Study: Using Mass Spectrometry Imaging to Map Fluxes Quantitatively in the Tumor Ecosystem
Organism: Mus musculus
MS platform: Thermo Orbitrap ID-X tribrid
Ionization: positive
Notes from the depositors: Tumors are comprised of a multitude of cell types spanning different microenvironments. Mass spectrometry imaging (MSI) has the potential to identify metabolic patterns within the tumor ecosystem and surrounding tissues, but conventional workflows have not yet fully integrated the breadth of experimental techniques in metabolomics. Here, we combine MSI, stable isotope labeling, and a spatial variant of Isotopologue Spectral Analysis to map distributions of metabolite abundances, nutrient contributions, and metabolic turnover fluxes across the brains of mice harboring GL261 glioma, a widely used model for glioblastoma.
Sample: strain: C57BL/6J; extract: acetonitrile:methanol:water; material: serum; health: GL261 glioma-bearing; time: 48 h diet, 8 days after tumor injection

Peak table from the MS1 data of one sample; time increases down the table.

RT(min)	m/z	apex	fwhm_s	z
2.22	109.101	7.3e4	79	-
2.22	111.044	3.5e4	81	-
2.22	280.154	1.9e4	19	-
2.22	230.139	1.7e4	19	-
2.22	556.442	1.3e4	31	-
2.22	219.174	1.1e4	29	-
2.22	229.143	1.0e4	69	-
2.22	420.259	1.0e4	20	-
2.22	129.055	1.0e4	65	-
2.22	356.279	9.8e3	15	-
2.22	122.103	9.5e3	12	-
2.22	284.331	9.0e3	14	-
2.22	221.154	8.1e3	36	-
2.25	114.055	7.6e4	10	-
2.25	154.061	2.8e4	17	-
2.25	251.160	1.4e4	17	-
2.25	181.086	1.0e4	14	-
2.29	122.093	5.3e4	8	-
2.29	193.122	2.1e4	73	-
2.29	179.126	1.8e4	142	-
2.29	177.127	1.5e4	75	-
2.29	147.117	1.3e4	82	-
2.29	163.112	1.2e4	71	-
2.29	283.175	9.2e3	32	-
2.29	229.107	8.6e3	55	-
2.29	204.123	7.6e3	21	-
2.32	114.091	1.3e5	62	-
2.32	201.102	9.5e4	81	-
2.32	240.102	6.5e4	15	-
2.32	151.061	3.6e4	17	-
2.32	244.154	2.9e4	23	-
2.32	123.093	2.4e4	91	-
2.32	512.416	1.3e4	27	-
2.32	191.179	1.2e4	57	-
2.32	170.056	1.1e4	28	-
2.32	283.154	9.0e3	29	-
2.32	255.195	8.5e3	66	-
2.32	329.157	8.2e3	19	-
2.36	137.046	6.8e4	29	-
2.36	151.096	4.1e4	49	-
2.36	164.092	3.5e4	15	-
2.36	211.133	3.0e4	80	-
2.36	122.102	1.9e4	23	-
2.36	166.107	1.4e4	78	-
2.36	302.171	1.3e4	32	-
2.36	213.112	1.1e4	33	-
2.36	199.152	1.0e4	35	-
2.36	536.165	1.0e4	68	-
2.36	161.096	9.9e3	57	-
2.36	163.133	9.8e3	44	-
2.36	533.387	8.5e3	21	-
2.39	192.102	1.4e5	55	-
2.39	176.165	2.4e4	23	-
2.39	139.087	1.3e4	101	-
2.39	571.431	1.1e4	33	-
2.39	320.207	9.4e3	11	-
2.39	125.079	8.3e3	21	-
2.43	216.232	4.5e4	30	-
2.43	181.122	2.3e4	77	-
2.43	335.131	1.8e4	71	-
2.43	547.916	1.6e4	25	-
2.43	176.107	1.2e4	80	-
2.43	171.121	1.2e4	76	-
2.43	193.159	1.1e4	61	-
2.43	600.468	9.6e3	72	-
2.43	87.044	9.3e3	17	-
2.43	169.072	8.2e3	11	-
2.47	377.146	3.9e4	21	-
2.47	269.247	2.9e4	75	-
2.47	300.175	2.8e4	23	-
2.47	469.938	2.1e4	32	-
2.47	334.159	1.6e4	15	-
2.47	107.073	1.5e4	37	-
2.47	276.159	1.5e4	61	-
2.47	97.040	1.4e4	71	-
2.47	208.133	1.2e4	86	-
2.47	221.117	1.2e4	55	-
2.47	140.107	1.1e4	70	-
2.47	147.080	1.0e4	19	-
2.47	253.143	1.0e4	45	-
2.47	173.080	9.6e3	13	-
2.47	101.071	9.6e3	57	-
2.47	155.070	9.4e3	42	-
2.47	237.148	9.3e3	53	-
2.50	236.168	2.6e4	19	-
2.50	253.180	1.5e4	76	-
2.50	153.074	1.3e4	101	-
2.50	165.102	1.1e4	70	-
2.50	272.295	1.1e4	36	-
2.50	391.961	7.4e3	15	-
2.54	150.112	1.6e5	54	-
2.54	129.066	3.3e4	51	-
2.54	131.118	2.5e4	80	-
2.54	85.028	2.3e4	21	-
2.54	246.134	1.3e4	51	-
2.54	132.081	1.2e4	66	-
2.54	311.294	1.0e4	43	-
2.54	721.507	8.5e3	26	-
2.57	160.133	6.0e4	15	-
2.57	114.128	3.8e4	17	-
2.57	273.121	3.6e4	15	-
2.57	227.200	3.3e4	57	-
2.57	230.248	3.2e4	53	-
2.57	105.954	1.9e4	80	-
2.57	179.118	1.4e4	26	-
2.57	173.081	1.4e4	19	-
2.57	257.113	1.3e4	13	-
2.57	274.124	1.3e4	13	-
2.57	133.096	1.2e4	17	-
2.57	257.149	1.1e4	48	-
2.57	134.071	1.0e4	55	-
2.57	210.113	9.3e3	36	-
2.57	611.185	7.6e3	23	-
2.61	136.062	1.4e5	17	-
2.61	182.085	2.8e4	60	-
2.61	271.114	1.7e4	19	-
2.61	272.117	1.3e4	11	-
2.61	529.905	1.2e4	30	-
2.61	137.071	1.1e4	63	-
2.61	162.091	8.4e3	23	-
2.61	158.081	7.2e3	15	-
2.64	112.051	1.3e5	15	1
2.64	258.108	1.6e4	13	-
2.64	193.105	1.4e4	49	-
2.64	159.117	1.2e4	71	-
2.64	162.009	1.2e4	49	-
2.64	236.128	1.1e4	51	-
2.68	373.950	1.6e4	32	-
2.68	182.190	8.7e3	21	-
2.68	79.054	8.5e3	30	-
2.68	106.048	8.0e3	19	-
2.71	144.979	1.4e4	78	-
2.71	146.118	1.1e4	19	-
2.75	451.928	1.8e4	36	-
2.75	128.082	1.0e4	76	-
2.75	250.941	9.6e3	34	-
2.75	133.086	9.5e3	32	-
2.75	169.122	9.0e3	23	-
2.79	114.069	1.4e5	15	-
2.79	144.986	2.0e4	21	-
2.79	144.985	2.0e4	49	-
2.82	115.063	1.4e5	15	-
2.82	136.048	8.2e4	13	-
2.82	227.125	7.0e4	13	-
2.82	325.154	2.7e4	17	-
2.82	117.076	2.1e4	15	-
2.82	200.237	8.1e3	11	-
2.86	217.014	8.8e4	15	-
2.86	219.013	3.5e4	17	-
2.86	776.512	2.2e4	17	1
2.86	107.072	8.4e3	9	-
2.89	122.102	1.1e4	47	-
2.93	116.071	6.6e4	28	-
2.93	114.063	6.5e4	6	-
2.93	181.053	1.8e4	15	-
2.93	242.113	1.7e4	13	-
2.93	92.033	8.7e3	15	-
2.93	153.102	8.1e3	21	-
2.93	83.086	7.3e3	26	-
2.96	155.045	8.5e4	21	-
2.96	237.911	5.2e4	61	-
2.96	109.040	4.0e4	26	-
2.96	130.050	2.5e4	32	-
2.96	115.075	2.3e4	26	-
2.96	129.076	1.9e4	9	-
2.96	610.184	1.6e4	128	-
2.96	256.118	1.3e4	17	-
2.96	122.103	1.3e4	34	-
2.96	160.108	1.2e4	63	-
2.96	260.149	9.9e3	13	-
2.96	147.092	9.7e3	17	-
2.96	179.143	8.9e3	15	-
2.96	424.363	8.3e3	34	-
2.96	101.107	7.5e3	30	-
2.96	254.211	7.0e3	19	-
3.00	110.071	9.6e4	15	-
3.00	167.076	7.2e4	13	-
3.00	271.092	5.7e4	15	-
3.00	276.109	3.9e4	13	-
3.00	276.180	3.7e4	17	-
3.00	324.846	2.9e4	38	-
3.00	168.079	2.7e4	11	-
3.00	193.090	2.6e4	13	-
3.00	322.847	2.3e4	38	-
3.00	156.077	1.5e4	17	-
3.00	326.844	1.5e4	19	-
3.00	169.082	1.4e4	11	-
3.00	163.131	1.2e4	84	-
3.00	170.056	1.1e4	17	-
3.00	346.222	9.3e3	24	-
3.00	364.233	8.9e3	26	-
3.00	791.618	7.7e3	23	-
3.00	556.442	7.5e3	30	-
3.03	195.097	1.7e5	13	-
3.03	111.055	1.0e5	93	-
3.03	192.087	4.5e4	15	-
3.03	152.082	4.0e4	122	-
3.03	173.128	1.7e4	17	-
3.03	321.167	1.2e4	71	-
3.03	210.134	1.1e4	23	-
